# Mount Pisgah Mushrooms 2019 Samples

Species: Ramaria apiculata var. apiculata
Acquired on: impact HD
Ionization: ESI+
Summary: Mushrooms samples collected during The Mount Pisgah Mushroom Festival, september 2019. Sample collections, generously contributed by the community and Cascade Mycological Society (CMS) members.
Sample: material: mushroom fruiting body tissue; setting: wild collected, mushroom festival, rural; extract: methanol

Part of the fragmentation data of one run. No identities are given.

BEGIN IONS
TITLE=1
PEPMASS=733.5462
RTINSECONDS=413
163.9860 6
184.0530 6
277.2035 10
313.2567 5
474.3854 9
498.3711 5
575.5044 14
576.5085 6
577.5229 9
589.4807 6
597.4777 5
730.4866 6
731.4296 5
733.5472 100
END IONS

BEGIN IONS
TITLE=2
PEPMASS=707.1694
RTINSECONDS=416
223.0466 2
299.0515 1
355.0615 2
356.0620 2
357.0582 3
359.0230 2
361.0174 2
431.0847 2
467.3686 1
507.4111 1
613.4819 1
705.4123 1
705.4821 1
707.1714 100
END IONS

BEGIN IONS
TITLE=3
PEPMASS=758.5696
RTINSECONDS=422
83.0572 3
95.0581 3
135.0923 4
184.0538 100
185.0579 6
263.2241 6
337.2642 4
575.5021 9
576.5052 5
597.4840 4
599.5016 37
600.5085 15
603.5240 3
758.5650 6
END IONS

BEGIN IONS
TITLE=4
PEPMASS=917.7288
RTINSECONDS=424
228.9405 3
317.2013 4
319.2173 7
320.2156 3
441.2900 5
599.5135 4
635.4720 3
637.4837 6
638.4720 5
639.4930 3
760.4970 6
763.4622 3
915.7105 8
917.7238 100
END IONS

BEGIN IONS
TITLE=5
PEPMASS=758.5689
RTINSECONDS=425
162.9543 5
184.0536 100
185.0560 6
245.2113 3
263.2268 4
265.2432 3
337.2648 4
575.5032 13
597.4868 3
599.5030 36
600.5073 12
601.5078 6
755.4346 5
758.5629 7
END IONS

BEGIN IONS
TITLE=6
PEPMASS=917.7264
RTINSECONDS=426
319.2196 4
367.2491 4
597.4791 3
599.5026 8
600.5052 5
617.5102 3
621.4789 6
637.4789 9
638.4935 6
750.5577 13
751.5530 6
760.4819 4
915.7126 8
917.7272 100
END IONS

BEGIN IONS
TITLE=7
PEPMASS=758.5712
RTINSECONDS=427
135.0924 4
184.0542 100
185.0573 7
263.2250 6
337.2639 4
461.2039 7
575.5070 11
599.5033 35
600.5085 16
601.5124 7
602.5211 4
755.4260 5
756.4196 6
758.5693 7
END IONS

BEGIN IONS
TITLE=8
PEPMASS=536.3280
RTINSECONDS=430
253.0277 47
254.0289 8
271.0421 5
282.2669 26
299.2897 6
309.0928 50
310.0970 16
365.1585 100
366.1620 20
383.1736 5
421.2220 15
422.2306 6
499.2719 53
500.2698 8
END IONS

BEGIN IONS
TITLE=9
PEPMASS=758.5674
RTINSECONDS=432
133.0795 3
137.1082 3
184.0538 100
185.0551 3
263.2218 5
461.1943 4
575.5017 6
599.5010 34
600.5068 17
601.5136 6
603.5283 3
755.4504 4
756.4240 5
758.5671 6
END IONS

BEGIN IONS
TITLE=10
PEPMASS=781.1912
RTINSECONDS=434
146.9591 10
184.0539 82
207.9804 6
286.9956 5
356.0630 8
357.0608 8
597.4777 12
599.5086 10
721.4799 13
777.5850 7
778.5851 5
779.3457 5
779.5486 6
781.1908 100
END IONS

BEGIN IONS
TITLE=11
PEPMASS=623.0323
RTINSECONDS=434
290.9136 4
331.9440 13
351.9513 7
373.9558 5
393.9636 16
413.9723 11
415.9668 9
455.9783 14
475.9895 16
477.9859 33
540.0040 84
541.0117 8
558.0146 26
623.0323 100
END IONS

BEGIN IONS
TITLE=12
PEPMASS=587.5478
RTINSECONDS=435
105.0444 2
133.0663 1
176.0101 2
176.0446 2
184.8689 2
191.0499 1
233.1394 1
361.1100 1
385.1646 2
529.4542 2
558.0116 3
584.3753 2
585.4881 4
587.5467 100
END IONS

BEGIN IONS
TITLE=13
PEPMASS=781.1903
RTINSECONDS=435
86.0675 4
146.9587 6
184.0540 32
207.9792 4
355.0641 5
356.0583 5
357.0665 5
373.0884 3
575.5013 4
597.4882 5
599.5142 3
777.5733 3
778.5886 4
781.1894 100
END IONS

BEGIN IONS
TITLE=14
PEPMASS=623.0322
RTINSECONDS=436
289.9317 8
331.9444 10
351.9532 7
393.9607 21
413.9707 12
415.9667 10
455.9834 17
457.9803 7
475.9891 14
477.9843 32
540.0038 86
541.0070 11
558.0145 29
623.0305 100
END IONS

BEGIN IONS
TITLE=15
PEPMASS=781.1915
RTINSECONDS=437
146.9585 3
184.0531 24
225.0356 2
299.0518 3
301.0500 2
355.0623 3
356.0611 3
357.0628 5
361.0137 2
371.0919 2
373.0898 2
721.4926 2
777.5713 2
781.1915 100
END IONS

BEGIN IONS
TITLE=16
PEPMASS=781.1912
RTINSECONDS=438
184.0534 16
207.9788 2
299.0522 3
300.0542 3
355.0588 4
356.0618 6
357.0579 5
359.0221 2
360.0280 2
373.0930 3
721.4794 2
777.5734 2
779.5262 2
781.1908 100
END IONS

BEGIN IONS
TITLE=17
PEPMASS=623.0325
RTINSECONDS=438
289.9339 5
331.9454 8
351.9524 5
393.9653 14
413.9687 11
415.9668 9
455.9832 12
475.9902 13
477.9847 25
540.0043 79
541.0099 10
558.0150 24
623.0311 100
END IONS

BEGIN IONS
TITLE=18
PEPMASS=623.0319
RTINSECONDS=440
289.9265 5
331.9438 8
393.9616 13
413.9690 7
415.9649 11
455.9814 17
457.9797 7
475.9896 14
477.9844 27
540.0034 83
541.0047 7
558.0128 22
559.0234 5
623.0308 100
END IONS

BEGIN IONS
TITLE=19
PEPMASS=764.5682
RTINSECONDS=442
120.9478 3
163.9865 5
369.1541 3
402.9030 3
575.4938 3
577.5129 6
603.5389 2
621.5012 2
624.5080 4
625.4739 2
761.5081 3
762.4921 3
762.5382 3
764.5700 100
END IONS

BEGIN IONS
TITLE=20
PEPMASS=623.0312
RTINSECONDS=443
290.9174 6
331.9409 10
351.9509 8
373.9594 7
393.9630 26
413.9692 12
415.9736 11
455.9827 14
475.9906 22
477.9841 41
540.0038 95
541.0126 11
558.0175 25
623.0318 100
END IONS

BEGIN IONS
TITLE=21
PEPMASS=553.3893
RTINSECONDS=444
123.0178 4
172.0132 4
237.0932 5
263.1904 7
284.8022 4
313.1712 93
314.1742 10
315.1676 6
550.5491 5
550.6270 100
551.2740 8
551.3516 62
551.6334 39
553.3841 37
END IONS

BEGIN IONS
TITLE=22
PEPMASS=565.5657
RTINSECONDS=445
281.2809 22
282.2668 100
283.2689 21
284.2752 2
299.2934 29
300.2972 5
309.3164 23
310.2999 84
311.3028 28
312.3064 4
327.3270 26
328.3322 9
563.3928 4
565.5599 5
END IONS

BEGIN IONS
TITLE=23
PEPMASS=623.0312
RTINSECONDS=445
331.9472 9
351.9548 6
393.9640 18
413.9715 12
415.9635 8
455.9829 11
475.9915 12
477.9849 31
478.9862 5
540.0034 81
541.0030 8
558.0112 23
559.0169 6
623.0317 100
END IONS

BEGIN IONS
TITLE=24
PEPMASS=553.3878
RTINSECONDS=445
218.0590 3
263.1857 3
312.1617 3
313.1700 100
314.1695 14
315.1658 8
323.1805 3
385.1777 3
550.6252 59
551.3518 37
551.6290 26
553.3904 46
END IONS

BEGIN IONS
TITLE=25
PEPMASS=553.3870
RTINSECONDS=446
192.9884 4
263.1851 5
312.1619 5
313.1697 100
314.1740 22
315.1754 7
383.0113 3
465.2377 3
497.2784 3
533.5208 3
550.6224 57
551.3515 58
551.6305 29
553.3869 46
END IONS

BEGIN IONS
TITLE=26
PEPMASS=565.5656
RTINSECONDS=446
175.0373 2
281.2817 20
282.2663 100
283.2698 19
284.2731 3
299.2946 21
300.2927 5
309.3149 15
310.2991 97
311.3022 24
327.3278 29
328.3320 8
565.5631 7
END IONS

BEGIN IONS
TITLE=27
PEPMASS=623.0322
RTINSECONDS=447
289.9318 7
331.9467 9
351.9499 8
353.9510 6
393.9638 21
413.9713 10
415.9680 15
455.9806 16
475.9919 18
477.9846 31
540.0048 87
541.0019 8
558.0125 27
623.0318 100
END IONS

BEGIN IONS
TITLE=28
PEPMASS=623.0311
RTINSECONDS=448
289.9305 8
331.9442 8
351.9496 9
373.9548 7
393.9618 22
413.9722 14
415.9648 13
455.9829 21
475.9916 17
477.9850 37
540.0036 80
541.0079 9
558.0165 25
623.0334 100
END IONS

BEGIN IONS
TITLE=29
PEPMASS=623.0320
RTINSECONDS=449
309.9410 6
331.9418 10
351.9523 10
353.9535 5
393.9620 15
413.9706 13
415.9648 11
455.9828 13
475.9919 16
477.9856 29
540.0043 87
541.0047 12
558.0150 31
623.0312 100
END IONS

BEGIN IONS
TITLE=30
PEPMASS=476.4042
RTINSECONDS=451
82.9124 4
106.0440 4
107.9404 5
184.9647 6
237.0922 4
251.0343 3
303.1929 4
473.3005 4
473.3452 15
474.3111 4
474.3452 8
476.4039 100
END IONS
